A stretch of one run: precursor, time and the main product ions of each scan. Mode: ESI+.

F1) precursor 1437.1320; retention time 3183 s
703.8856 2
704.8132 5
705.8174 66
719.8217 4
732.7551 100
733.7386 6
746.8057 9
915.2476 6
915.8669 85
916.7572 5
1378.5011 2

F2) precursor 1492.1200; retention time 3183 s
732.7992 86
733.7811 88
734.7654 19
746.8252 10
747.7759 12
748.8109 4
758.7701 89
759.7968 100
760.8954 24
772.7958 12
773.8112 15
774.8396 4
845.0098 2
915.8656 5
916.8625 6
917.9110 3
941.7877 4
942.9166 7
1377.9301 2
1432.4374 7
1433.5173 3

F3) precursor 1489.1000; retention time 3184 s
705.8333 4
706.7955 8
707.8279 3
730.6732 3
732.7244 86
733.7514 34
746.7907 11
747.7765 5
754.7850 3
755.7991 6
756.7614 100
757.7675 37
770.8071 14
771.8674 5
782.7462 11
783.8313 9
915.8601 4
939.9141 5
965.9257 6
966.8777 6
1429.3489 3
1430.4678 5

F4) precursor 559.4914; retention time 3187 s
405.4957 13
447.5098 100
448.1944 8
487.5941 4
541.6775 3
544.6630 10

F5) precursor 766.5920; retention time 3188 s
184.1133 100
227.2651 25
228.2523 18
229.2859 3
255.3019 16
284.3548 27
377.4084 4
585.8423 2
624.7615 2
625.7018 23
706.8457 3
707.6609 10
748.7938 32
749.7657 4

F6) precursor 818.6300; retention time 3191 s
184.1253 34
185.0687 8
246.1006 8
518.5011 16
631.8488 11
632.8322 9
633.8650 59
635.9865 7
677.8131 32
678.6294 7
706.8440 7
732.8265 83
733.8890 100
747.8835 12
758.7764 36
759.7743 45
760.9646 23
762.0626 7
775.5497 9
788.8827 8
800.8514 68
801.9633 7

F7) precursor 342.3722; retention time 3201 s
66.0872 3
95.0416 10
97.1021 12
123.0895 3
140.0245 2
158.1873 2
159.1933 3
175.9424 5
179.2106 12
209.2298 4
225.2814 11
235.2071 2
247.1704 5
247.9720 3
266.3345 3
268.2484 4
300.2744 5
325.3173 100
326.1837 14
327.1341 4

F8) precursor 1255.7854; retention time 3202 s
257.9384 5
296.0332 11
506.7054 5
549.6984 5
732.8331 100
758.7001 9
760.0084 16
760.8507 21
779.8926 5
857.0723 6
863.2388 15
930.9420 7
966.0835 5
968.7322 5
1052.9929 14
1061.0846 5
1091.4354 5
1127.8617 6
1138.5015 6
1196.2407 18
1197.3280 7
1222.1832 11

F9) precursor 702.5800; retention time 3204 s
184.1706 5
364.4510 4
520.7693 3
521.7808 3
522.6797 11
540.6927 7
561.6765 16
682.8340 2
684.7597 100
685.7163 3

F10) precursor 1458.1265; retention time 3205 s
308.1917 14
571.6262 5
575.7373 4
723.7869 4
725.7780 5
726.7798 7
732.7955 5
734.7349 5
735.9752 9
758.6760 5
780.8905 4
882.8187 100
883.9133 70
884.7684 6
907.2518 4
1137.6387 3
1336.3909 6
1398.2821 6
1400.7980 7
1426.4236 6
1437.7543 18
1455.3569 4

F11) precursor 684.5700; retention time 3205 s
252.2682 10
253.2715 7
256.2632 3
257.2666 2
264.2683 99
265.2716 100
266.2747 27
282.2789 8
283.2819 9
284.2852 2
491.5009 3
492.5040 4
502.4978 3
503.5011 8
504.5048 10
505.5161 6
506.5205 6
520.5083 2
521.5117 8
522.5145 9
628.4562 4
684.5736 15

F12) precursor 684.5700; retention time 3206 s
429.2622 2
445.5075 2
491.7050 4
502.7338 27
503.7037 100
504.6748 38
505.6934 17
506.7034 6
520.7380 8
521.6959 33
522.6936 12
627.6309 6
628.6344 4

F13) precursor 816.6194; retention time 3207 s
184.1164 72
271.1534 2
629.8475 9
631.0021 14
631.7665 100
633.4960 3
647.7200 2
718.8551 2
723.8073 2
758.8251 43
799.0771 3

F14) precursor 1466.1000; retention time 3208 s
706.8218 3
707.8629 3
732.8248 94
733.7935 100
734.7770 22
746.8128 14
747.8713 15
748.9053 3
758.8170 2
759.8508 5
915.8875 4
916.8661 6
917.9474 2
942.9799 2
1406.4442 4
1407.4785 2

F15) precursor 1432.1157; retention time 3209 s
308.1578 25
421.5066 6
603.5511 6
639.8431 6
699.8539 7
724.7281 8
727.8341 13
732.5300 5
758.8851 68
759.7634 87
760.8307 25
856.7996 52
857.7952 92
882.8090 82
883.8674 100
888.0504 12
1012.9580 5
1135.9454 10
1288.8203 9
1320.4708 5
1321.4622 8
1392.5980 7

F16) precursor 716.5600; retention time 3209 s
184.1682 100
573.7267 14
574.7307 60
575.6965 97
576.3795 4
698.8218 3

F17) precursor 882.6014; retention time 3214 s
308.1811 65
309.3731 15
311.3661 15
322.2878 14
364.4495 18
407.6628 11
561.9456 10
598.5377 21
600.4703 9
627.7300 13
630.7850 21
696.7852 100
742.8348 52
743.8080 17
744.8112 31
769.9020 30
770.9572 19
784.1191 11
822.8441 35
824.8409 13
864.8517 55
865.8326 15

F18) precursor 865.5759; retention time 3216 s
605.7789 3
732.8104 14
733.8132 35
734.7681 100
735.5143 2
807.9280 2
833.9475 2
847.8722 5

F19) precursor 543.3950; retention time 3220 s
375.2081 14
412.4514 3
431.2709 100
487.3332 26

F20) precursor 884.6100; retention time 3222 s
310.3529 11
504.6850 13
524.5104 25
543.7399 11
561.6880 21
608.1951 13
629.8029 30
670.8673 14
690.8578 44
698.9731 18
728.7566 13
744.9583 17
771.4636 13
772.9331 48
790.9988 13
824.9146 30
825.5977 13
826.8552 73
852.7319 20
866.2268 27
866.8602 100
867.7699 24

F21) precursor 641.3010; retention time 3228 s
267.3283 59
340.1073 21
585.6863 7
622.8059 10
624.3022 100

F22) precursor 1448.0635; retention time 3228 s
714.8870 16
715.7353 34
716.8268 93
717.4338 14
730.6741 11
732.8643 68
733.8299 26
735.6985 7
739.5414 11
758.8518 100
819.6669 8
828.0990 8
897.8882 12
1002.4979 7
1197.0845 28
1213.9498 8
1220.6337 7
1225.4128 9
1321.6689 23
1389.3289 13
1397.3602 11
1403.7798 16

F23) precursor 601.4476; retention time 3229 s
410.6718 18
411.6560 6
412.6823 8
413.7317 7
424.7486 5
443.6939 6
456.6768 6
457.6593 6
470.7722 12
475.4749 27
527.7618 11
543.6456 14
544.7458 18
545.6165 27
555.7943 5
564.8174 16
565.8261 15
566.9333 8
567.9353 6
582.7826 81
583.7599 100
584.7319 10

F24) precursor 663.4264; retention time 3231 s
95.0861 4
97.1005 2
109.1008 4
123.1171 3
184.0735 7
205.1206 3
307.2630 19
308.2662 22
309.2782 5
439.2037 20
494.2465 2
495.2657 100
504.5163 3
522.5237 76
549.3091 2
550.3159 9
551.3295 71
606.3771 3
607.3938 28

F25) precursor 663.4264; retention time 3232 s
308.3846 5
522.7360 36
533.6189 5
534.6328 3
550.6976 2
551.5403 14
605.6876 6
606.6500 29
607.5927 100
608.4355 3
644.8735 7
645.8154 12

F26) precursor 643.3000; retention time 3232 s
249.2811 3
267.3102 35
268.3202 12
340.1632 8
341.2085 5
342.1586 10
586.6342 6
625.1157 24
626.3708 100

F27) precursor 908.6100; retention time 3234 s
322.3434 7
334.3720 5
357.2554 5
462.5278 5
557.6473 9
566.8532 10
575.6652 7
584.7684 72
585.6705 5
586.7947 7
623.7445 5
668.6947 10
704.5631 5
720.7123 10
722.7814 100
723.5858 20
738.7007 6
747.0176 5
863.8483 5
877.1826 11
890.9617 28
892.6716 7

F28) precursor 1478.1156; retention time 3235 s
720.7822 85
732.7756 3
734.8071 12
746.8122 3
758.8228 100
759.7645 3
772.8326 14
903.8280 5
942.0441 5
1419.3970 5

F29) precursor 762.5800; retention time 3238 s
184.0731 100
185.0768 23
186.0774 24
187.0806 6
762.5873 4

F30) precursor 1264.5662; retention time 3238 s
462.1125 69
507.5031 49
575.9481 42
652.5773 54
665.2097 37
674.8390 43
745.6042 38
746.7198 52
749.6990 38
758.9418 70
771.7704 70
908.8158 81
945.0485 48
948.1176 72
956.5341 41
973.0005 42
1062.2395 71
1085.3370 44
1153.2378 100
1178.1862 54
1246.5144 49
1247.1721 55

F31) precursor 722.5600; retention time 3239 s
184.1797 100
185.1368 19
185.9781 3
597.7017 18
598.6907 7

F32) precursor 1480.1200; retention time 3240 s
720.7616 83
721.7561 92
722.7548 22
734.7960 13
735.7963 13
736.8095 2
758.8152 88
759.7919 100
760.7842 24
772.8383 14
773.8091 16
774.8696 4
903.8745 4
904.9095 6
942.0336 4
942.9246 7
943.8743 2
1420.3911 6
1421.4634 5

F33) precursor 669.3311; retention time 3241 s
295.2614 4
510.8747 4
512.7528 7
516.8852 3
524.9017 3
538.6458 5
544.7853 7
545.8375 3
552.7936 11
557.6162 9
566.7911 3
571.7543 5
595.7733 4
606.8857 5
609.7853 6
611.7591 9
612.7051 22
613.6182 100
624.6195 6
650.7784 50
651.7578 51
652.5758 39

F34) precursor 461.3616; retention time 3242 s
141.1739 5
149.0390 100
289.2023 61
289.8740 4
303.2277 65
303.8542 3

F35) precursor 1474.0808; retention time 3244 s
690.8361 6
691.7386 4
714.7825 10
715.9270 17
716.8402 100
717.8256 33
730.9377 12
731.9772 5
742.7462 9
758.8605 96
759.8241 60
760.7491 15
761.7711 4
772.7888 14
773.9462 6
774.8358 4
784.9302 8
899.9606 4
941.3892 5
942.0000 21
943.0490 4
1415.4751 8

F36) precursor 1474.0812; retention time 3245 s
690.7709 6
714.7478 21
715.7455 28
716.7445 51
728.8159 4
729.8265 9
730.8055 5
732.8055 3
734.1096 2
742.9186 2
758.7812 100
759.7711 46
760.8916 11
772.7841 9
773.8687 8
784.9855 2
898.0551 3
941.9592 7
942.9998 4
943.9490 2
1207.7253 4
1415.6337 3

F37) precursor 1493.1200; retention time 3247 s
732.7608 51
733.7684 88
734.7539 56
735.7692 10
746.8148 7
747.7764 14
748.7849 8
758.7980 51
759.8019 100
760.7748 67
761.7646 10
772.8275 9
773.8164 14
774.8348 10
915.7743 3
916.8494 5
917.8315 4
941.8171 3
942.8831 7
943.8680 4
1433.5277 9
1434.4409 3

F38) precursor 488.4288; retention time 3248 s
165.1198 3
203.2302 3
343.6523 2
373.7697 3
430.5252 3
431.9023 3
432.6536 11
439.7430 3
444.7538 3
453.5040 3
460.6568 3
470.6629 43
471.5678 100

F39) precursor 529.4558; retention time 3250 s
202.2015 2
220.1880 6
384.6701 2
389.7525 3
402.4386 2
403.4944 5
408.8538 6
412.6740 100
426.7418 3
459.7550 2
471.6808 5
472.6918 4
474.8164 4
483.8698 6
485.8232 2
492.8102 2
494.5091 5
510.7954 18
511.7397 60
512.6968 5
513.5143 2

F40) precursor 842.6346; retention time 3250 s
184.0933 18
605.7510 2
655.8175 8
656.8029 13
657.7784 100
659.1064 2
659.9808 6
730.9353 2
783.0984 3
783.9175 11
784.8378 7
824.8458 16
825.8625 3

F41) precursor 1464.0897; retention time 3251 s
704.7601 5
705.7731 9
706.7385 19
720.7578 3
732.7350 100
733.8135 2
746.7524 14
758.7932 30
759.7682 8
772.7703 4
915.8838 5
941.8521 9
942.9308 4
1405.4124 3

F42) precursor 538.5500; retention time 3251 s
283.2806 5
493.7028 4
505.2931 9
519.8076 5
520.7601 61
521.5717 100
522.4037 6

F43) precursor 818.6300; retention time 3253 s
184.1889 100
605.6591 3
606.7912 3
632.8004 3
633.9191 14
759.1066 2
759.8428 7
760.9087 6
800.8727 12

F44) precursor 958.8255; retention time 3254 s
370.3785 5
380.4630 4
437.7965 7
439.8271 6
605.9591 7
694.8912 6
713.1505 9
756.8411 55
757.8597 100
758.7703 9
759.9888 6
785.8270 8
786.9113 4
787.8306 4
800.9998 5
845.9741 5
847.3142 5
863.6271 5
923.7755 8
927.0492 6
940.9749 29
942.0482 12

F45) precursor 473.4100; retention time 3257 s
107.0961 2
113.1427 3
122.9827 2
132.1443 26
135.0648 37
136.1310 11
137.1221 13
149.1777 4
177.1744 15
202.2546 3
247.2234 14
248.2800 25
249.2223 16
361.4123 100
415.6562 3
417.4361 40
454.5582 79
456.4823 12

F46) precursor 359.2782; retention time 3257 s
81.0759 6
89.1184 12
91.0976 3
107.1181 2
113.1222 4
117.0750 4
123.1647 3
135.0816 100
149.0721 7
175.1957 4
197.1958 2
215.2693 2
296.1152 3
303.2933 18
317.2584 2
323.7676 3
342.3594 3

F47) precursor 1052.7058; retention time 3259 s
269.3224 4
548.7664 35
566.7060 6
710.9041 5
728.9089 2
872.8418 14
890.0458 2
891.0326 6
1034.9961 100
1035.8927 3

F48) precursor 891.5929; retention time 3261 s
583.4567 3
607.5624 6
631.7625 56
746.6140 2
758.8215 10
759.7118 37
760.8125 100
832.8495 2
873.3781 4
874.0438 13

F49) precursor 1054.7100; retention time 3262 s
281.3274 3
310.3542 6
548.7705 13
549.7736 23
550.6609 13
566.8594 2
567.6441 2
730.9105 3
794.7195 3
875.0385 13
891.8818 3
892.9457 8
906.1083 2
913.9690 2
916.0865 2
943.1755 4
1023.1628 4
1035.0872 4
1036.9175 100
1037.7361 6

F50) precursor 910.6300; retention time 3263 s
558.5729 3
583.7745 4
605.8688 2
716.8698 15
722.7406 5
723.9221 7
724.7880 100
725.7258 9
740.8823 3
769.9642 2
798.0188 2
798.9781 3
850.8617 3
852.8319 5
892.9769 4

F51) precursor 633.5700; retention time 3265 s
147.1387 5
161.2074 6
171.1832 4
189.2152 6
206.2584 5
265.2421 5
269.3319 7
330.3841 10
348.4113 100
349.3971 53
541.0366 4
541.8823 7
557.7568 4
558.7761 16
559.7870 39
573.6552 4
575.7220 5
577.6581 34
597.8966 5
614.8734 5
615.7442 41
616.7289 6

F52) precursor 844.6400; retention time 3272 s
184.1785 68
185.1242 29
246.2287 17
267.9590 8
562.4192 8
564.3788 13
599.7380 15
631.8506 19
632.8828 17
650.6510 9
657.7898 9
658.8694 9
659.7860 100
661.5701 10
732.8870 10
758.9856 27
759.8440 33
768.9330 12
785.8124 11
786.8925 36
812.9728 8
826.9249 80

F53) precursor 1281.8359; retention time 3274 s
285.0125 18
471.7512 10
485.1191 12
517.8793 17
524.3821 18
570.6591 12
742.0211 16
742.9440 11
748.7289 28
753.8840 11
758.8784 100
768.8560 17
784.8926 36
786.1022 15
944.3782 24
985.9891 13
993.8584 12
1023.8457 39
1099.4236 17
1100.6495 15
1159.3734 15
1264.1367 26

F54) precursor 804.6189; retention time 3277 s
184.1698 100
184.9733 8
246.2499 6
247.3054 5
408.4969 4
504.5815 5
505.5847 3
540.6456 6
549.8041 5
605.7913 16
618.7864 6
619.7572 51
620.7994 3
621.7635 16
663.9323 10
717.7721 3
744.8743 5
745.8373 62
746.9056 11
769.0403 3
769.9336 4
786.9867 25

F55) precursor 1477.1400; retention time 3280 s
692.1539 4
692.7886 100
693.7806 36
706.8151 12
707.7712 4
716.8423 2
717.8356 4
759.8467 3
760.8743 3
784.8258 82
785.8523 33
798.8112 17
799.9188 8
875.9183 3
967.9401 11
968.9650 5
1417.4885 4
1418.5240 4

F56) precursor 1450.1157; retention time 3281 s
690.9082 2
691.8890 5
692.8275 100
693.8164 2
706.8600 12
758.8431 80
759.7633 4
772.8698 15
875.9915 3
941.9552 11
1391.5088 7

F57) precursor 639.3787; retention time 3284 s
251.0465 4
267.2686 2
307.1090 27
363.1715 77
415.1300 15
419.2338 11
471.1927 100
527.2553 96
583.3177 41
639.3806 6

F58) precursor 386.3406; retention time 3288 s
137.1113 27
145.1866 36
159.1815 88
161.1982 33
163.1991 62
199.2127 45
203.0439 41
213.1478 33
241.2765 99
275.3173 100
283.3437 46
284.3326 46
295.3525 31
297.3117 39
310.8385 27
324.3547 26
357.1419 28
369.4445 93

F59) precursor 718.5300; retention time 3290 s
184.1581 100
185.1286 20
476.4607 2
477.4897 5
575.7258 4
576.7244 39
577.7039 15

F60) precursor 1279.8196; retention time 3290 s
262.1163 35
540.4639 47
677.5482 30
693.3059 21
726.3763 21
741.0336 26
742.8257 30
744.6945 21
746.8185 27
756.6323 28
758.8494 73
784.8981 100
809.8284 21
945.9343 27
947.2311 20
988.0182 29
989.0573 99
1012.9152 20
1020.9908 28
1133.5659 22
1156.1708 28
1246.4167 22

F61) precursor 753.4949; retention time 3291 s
184.1187 13
309.3777 17
390.4709 22
391.4470 14
566.7935 22
567.8263 25
599.8657 14
610.8380 25
611.6902 77
612.8167 80
639.6370 100
640.8406 18
693.6755 36
694.8047 54
695.7202 30
696.6584 54
697.7321 30
707.9457 14
709.8307 14
734.9384 35
735.7816 79
736.7831 24

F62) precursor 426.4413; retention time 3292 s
111.1219 6
146.1324 7
155.0010 6
203.1904 11
259.2900 100
260.1522 6
284.7158 26
328.6674 12
351.7824 12
356.0121 25
357.6882 9
367.3763 7
370.4289 68
398.6595 30

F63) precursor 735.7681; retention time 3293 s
124.9998 5
184.0733 100
185.0771 8
186.0780 5
368.3887 47
369.3921 44

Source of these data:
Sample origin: Homo sapiens
Acquired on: LTQ Orbitrap Velos
Material: primary human airway epithelial cells
Time: 24 h
Treatment: mock infection
Method: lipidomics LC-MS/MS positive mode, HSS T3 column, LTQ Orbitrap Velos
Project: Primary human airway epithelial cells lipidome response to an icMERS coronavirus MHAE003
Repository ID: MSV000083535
